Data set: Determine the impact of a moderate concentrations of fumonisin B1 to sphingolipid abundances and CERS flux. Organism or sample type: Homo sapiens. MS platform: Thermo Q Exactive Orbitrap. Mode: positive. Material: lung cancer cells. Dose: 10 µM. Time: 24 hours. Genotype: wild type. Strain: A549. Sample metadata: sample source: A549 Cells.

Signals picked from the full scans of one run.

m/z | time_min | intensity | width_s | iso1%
369.351 | 11.15 | 1.6e5 | 5 | -
741.523 | 11.15 | 7.0e5 | 6 | -
826.536 | 11.15 | 4.8e5 | 6 | 59
788.297 | 11.15 | 3.5e5 | 4 | -
1464.894 | 11.15 | 3.1e5 | 4 | -
1572.116 | 11.15 | 2.8e5 | 4 | -
589.555 | 11.15 | 2.5e5 | 7 | -
761.588 | 11.15 | 1.5e5 | 7 | -
756.327 | 11.16 | 8.7e5 | 4 | 32
838.559 | 11.16 | 7.0e5 | 6 | -
516.426 | 11.16 | 6.0e5 | 5 | -
874.275 | 11.16 | 5.8e5 | 5 | -
700.235 | 11.16 | 1.6e5 | 2 | -
813.574 | 11.17 | 8.5e5 | 5 | 53
762.507 | 11.17 | 7.8e5 | 6 | -
691.575 | 11.17 | 6.6e5 | 4 | 46
914.611 | 11.17 | 6.1e5 | 5 | 41
891.301 | 11.17 | 3.5e5 | 4 | -
1481.923 | 11.17 | 3.4e5 | 3 | 84
593.541 | 11.17 | 2.9e5 | 7 | -
768.494 | 11.17 | 2.7e5 | 8 | -
901.581 | 11.17 | 2.3e5 | 8 | -
812.571 | 11.17 | 2.2e5 | 3 | -
1486.875 | 11.17 | 1.9e5 | 4 | -
722.563 | 11.18 | 1.6e6 | 5 | -
773.353 | 11.18 | 2.1e5 | 4 | -
532.465 | 11.18 | 2.1e5 | 12 | -
791.307 | 11.18 | 1.8e5 | 4 | -
563.540 | 11.18 | 1.7e5 | 8 | -
790.563 | 11.19 | 1.3e6 | 4 | -
778.535 | 11.19 | 1.3e6 | 9 | -
688.528 | 11.19 | 6.0e5 | 8 | -
595.560 | 11.19 | 5.3e5 | 10 | -
735.573 | 11.19 | 3.7e5 | 9 | -
747.558 | 11.19 | 2.0e5 | 3 | -
912.566 | 11.20 | 1.0e6 | 5 | -
894.607 | 11.20 | 4.4e5 | 8 | -
763.511 | 11.20 | 3.0e5 | 6 | -
853.572 | 11.20 | 3.0e5 | 5 | -
766.522 | 11.20 | 3.0e5 | 8 | 60
863.549 | 11.20 | 2.7e5 | 4 | -
802.369 | 11.20 | 2.1e5 | 3 | -
617.550 | 11.21 | 7.2e5 | 11 | -
764.293 | 11.21 | 4.5e5 | 4 | -
1570.097 | 11.21 | 3.7e5 | 4 | -
933.544 | 11.21 | 2.8e5 | 5 | -
676.492 | 11.21 | 1.8e5 | 4 | -
734.569 | 11.22 | 8.0e5 | 6 | -
385.346 | 11.22 | 5.9e5 | 4 | 36
879.574 | 11.22 | 5.4e5 | 5 | -
902.577 | 11.22 | 2.9e5 | 4 | -
1474.083 | 11.22 | 2.2e5 | 4 | -
761.525 | 11.22 | 2.0e5 | 4 | -
636.496 | 11.22 | 1.2e6 | 6 | 55
1471.148 | 11.22 | 5.8e5 | 3 | 107
1590.132 | 11.22 | 4.6e5 | 10 | -
1614.130 | 11.22 | 4.6e5 | 6 | 98
1426.137 | 11.22 | 4.5e5 | 4 | 107
764.513 | 11.22 | 4.3e5 | 8 | -
760.301 | 11.22 | 3.2e5 | 14 | -
969.538 | 11.22 | 2.6e5 | 3 | -
1210.813 | 11.23 | 1.2e6 | 4 | 82
1592.147 | 11.23 | 1.2e6 | 4 | 98
685.565 | 11.23 | 7.9e5 | 4 | 49
1459.122 | 11.23 | 7.8e5 | 4 | 105
1421.107 | 11.23 | 7.4e5 | 3 | 93
1433.106 | 11.23 | 5.6e5 | 5 | 132
618.554 | 11.23 | 4.5e5 | 7 | -
666.483 | 11.23 | 3.8e5 | 5 | -
818.595 | 11.23 | 3.7e5 | 5 | -
837.595 | 11.23 | 2.8e5 | 5 | -
1100.812 | 11.23 | 2.2e5 | 7 | -
835.620 | 11.24 | 1.6e6 | 5 | 54
579.535 | 11.24 | 1.4e6 | 6 | 44
1511.139 | 11.24 | 8.8e5 | 4 | 112
819.598 | 11.24 | 3.9e5 | 3 | -
895.611 | 11.24 | 2.9e5 | 6 | -
689.531 | 11.24 | 2.7e5 | 6 | -
1483.121 | 11.25 | 9.6e5 | 4 | 91
741.532 | 11.25 | 7.7e5 | 4 | -
914.583 | 11.25 | 4.4e5 | 5 | -
836.542 | 11.25 | 4.3e5 | 5 | -
720.496 | 11.25 | 3.1e5 | 5 | -
772.512 | 11.25 | 2.3e5 | 5 | -
859.589 | 11.25 | 2.2e5 | 7 | -
776.580 | 11.26 | 1.1e6 | 5 | 51
1589.119 | 11.26 | 4.1e5 | 3 | -
1520.134 | 11.26 | 3.8e5 | 5 | 93
666.434 | 11.26 | 3.6e5 | 4 | -
790.312 | 11.26 | 3.5e5 | 4 | -
1541.121 | 11.26 | 2.8e5 | 3 | 99
429.373 | 11.26 | 2.7e5 | 4 | -
1424.069 | 11.27 | 7.9e5 | 5 | -
641.550 | 11.27 | 7.7e5 | 14 | 46
650.439 | 11.27 | 4.3e5 | 7 | -
1435.113 | 11.27 | 3.6e5 | 4 | -
695.630 | 11.28 | 6.0e5 | 5 | 58
918.606 | 11.28 | 6.0e5 | 12 | 89
724.320 | 11.28 | 5.7e5 | 5 | -
764.543 | 11.28 | 5.2e5 | 6 | -
722.551 | 11.28 | 4.5e5 | 5 | -
784.566 | 11.28 | 4.0e5 | 3 | -
669.446 | 11.28 | 3.6e5 | 3 | -
829.570 | 11.28 | 2.6e5 | 8 | -
744.494 | 11.29 | 1.5e6 | 5 | 54
1514.102 | 11.29 | 1.4e6 | 4 | 94
682.562 | 11.29 | 1.2e6 | 5 | 43
1536.099 | 11.29 | 7.7e5 | 4 | 96
520.509 | 11.29 | 6.1e5 | 4 | 52
1510.084 | 11.29 | 5.7e5 | 3 | 132
1475.090 | 11.29 | 4.5e5 | 4 | -
910.629 | 11.29 | 3.4e5 | 5 | -
873.585 | 11.29 | 3.1e5 | 2 | -
613.555 | 11.29 | 2.7e5 | 9 | -
750.543 | 11.29 | 2.5e5 | 5 | -
1462.085 | 11.29 | 1.4e6 | 5 | 90
1450.086 | 11.29 | 1.1e6 | 5 | 69
1669.127 | 11.29 | 5.0e5 | 4 | -
1568.148 | 11.29 | 3.9e5 | 3 | 113
818.510 | 11.29 | 3.0e5 | 4 | -
1521.089 | 11.29 | 2.7e5 | 6 | -
714.506 | 11.30 | 8.0e5 | 7 | 44
1560.101 | 11.30 | 6.4e5 | 7 | 105
677.433 | 11.30 | 5.2e5 | 4 | -
1102.811 | 11.30 | 4.3e5 | 5 | -
640.587 | 11.30 | 3.8e5 | 6 | -
662.511 | 11.30 | 2.9e5 | 4 | -
551.503 | 11.30 | 2.8e5 | 9 | -
1778.148 | 11.31 | 5.0e5 | 3 | -
664.491 | 11.31 | 4.5e5 | 6 | -
1617.093 | 11.31 | 4.4e5 | 3 | 125
679.565 | 11.31 | 4.1e5 | 5 | -
610.185 | 11.31 | 2.5e5 | 3 | -
573.488 | 11.31 | 2.4e5 | 10 | -
998.289 | 11.32 | 1.2e6 | 4 | 60
1456.889 | 11.32 | 9.2e5 | 6 | 83
1796.182 | 11.32 | 6.4e5 | 3 | -
1771.178 | 11.32 | 6.4e5 | 3 | 105
1593.096 | 11.32 | 5.9e5 | 3 | 128
676.527 | 11.32 | 5.8e5 | 6 | -
764.293 | 11.32 | 5.2e5 | 4 | -
1645.127 | 11.32 | 4.0e5 | 5 | 105
1754.152 | 11.32 | 3.5e5 | 3 | -
681.577 | 11.33 | 7.7e5 | 5 | -
1101.812 | 11.33 | 5.2e5 | 5 | -
1730.147 | 11.33 | 2.9e5 | 6 | -
1747.180 | 11.33 | 2.7e5 | 3 | 98
597.488 | 11.34 | 8.7e5 | 6 | 52
1679.132 | 11.34 | 8.5e5 | 4 | 128
747.563 | 11.34 | 5.8e5 | 10 | -
1496.092 | 11.34 | 5.4e5 | 4 | 96
523.472 | 11.34 | 5.2e5 | 7 | -
1704.125 | 11.34 | 5.2e5 | 3 | 128
702.507 | 11.34 | 4.4e5 | 7 | -
657.235 | 11.34 | 3.4e5 | 13 | -
771.563 | 11.34 | 1.7e5 | 2 | -
738.542 | 11.35 | 1.0e6 | 5 | 53
1531.070 | 11.35 | 4.7e5 | 4 | 110
1707.148 | 11.35 | 4.1e5 | 5 | -
928.591 | 11.35 | 3.1e5 | 4 | -
368.388 | 11.36 | 7.3e5 | 4 | -
1655.133 | 11.36 | 6.0e5 | 3 | 125
1574.121 | 11.36 | 5.3e5 | 5 | 47
765.563 | 11.36 | 3.4e5 | 3 | -
1633.124 | 11.36 | 3.3e5 | 6 | 96
852.551 | 11.36 | 2.4e5 | 3 | -
704.524 | 11.36 | 7.0e5 | 8 | -
1582.118 | 11.36 | 7.0e5 | 4 | -
864.801 | 11.36 | 6.9e5 | 10 | -
1501.107 | 11.36 | 6.3e5 | 5 | -
736.584 | 11.36 | 6.2e5 | 5 | 59
721.459 | 11.36 | 5.6e5 | 4 | 51
341.305 | 11.36 | 4.0e5 | 8 | -
976.832 | 11.36 | 2.7e5 | 4 | -
902.817 | 11.37 | 1.5e6 | 10 | 63
1708.158 | 11.37 | 9.3e5 | 3 | 94
1580.112 | 11.37 | 6.2e5 | 3 | 103
760.628 | 11.37 | 6.2e5 | 6 | -
779.539 | 11.37 | 5.3e5 | 4 | -
693.526 | 11.37 | 4.9e5 | 5 | -
774.357 | 11.37 | 4.7e5 | 2 | -
415.036 | 11.37 | 3.9e5 | 5 | -
686.556 | 11.38 | 8.4e5 | 5 | -
737.640 | 11.38 | 8.1e5 | 5 | -
531.462 | 11.38 | 7.5e5 | 12 | 46
1549.113 | 11.38 | 6.1e5 | 4 | 131
705.527 | 11.38 | 5.4e5 | 5 | -
860.599 | 11.38 | 5.2e5 | 4 | -
1605.104 | 11.38 | 4.2e5 | 3 | 153
696.496 | 11.39 | 1.1e6 | 3 | 59
937.577 | 11.39 | 1.0e6 | 4 | -
1483.908 | 11.39 | 8.9e5 | 6 | 71
542.541 | 11.39 | 8.7e5 | 7 | -
952.833 | 11.39 | 6.6e5 | 11 | 69
1612.133 | 11.39 | 4.9e5 | 3 | -
604.537 | 11.39 | 4.1e5 | 2 | -
752.558 | 11.39 | 3.6e5 | 4 | -
589.555 | 11.39 | 2.9e5 | 6 | -
714.542 | 11.40 | 1.4e6 | 5 | 32
1513.104 | 11.40 | 1.2e6 | 15 | -
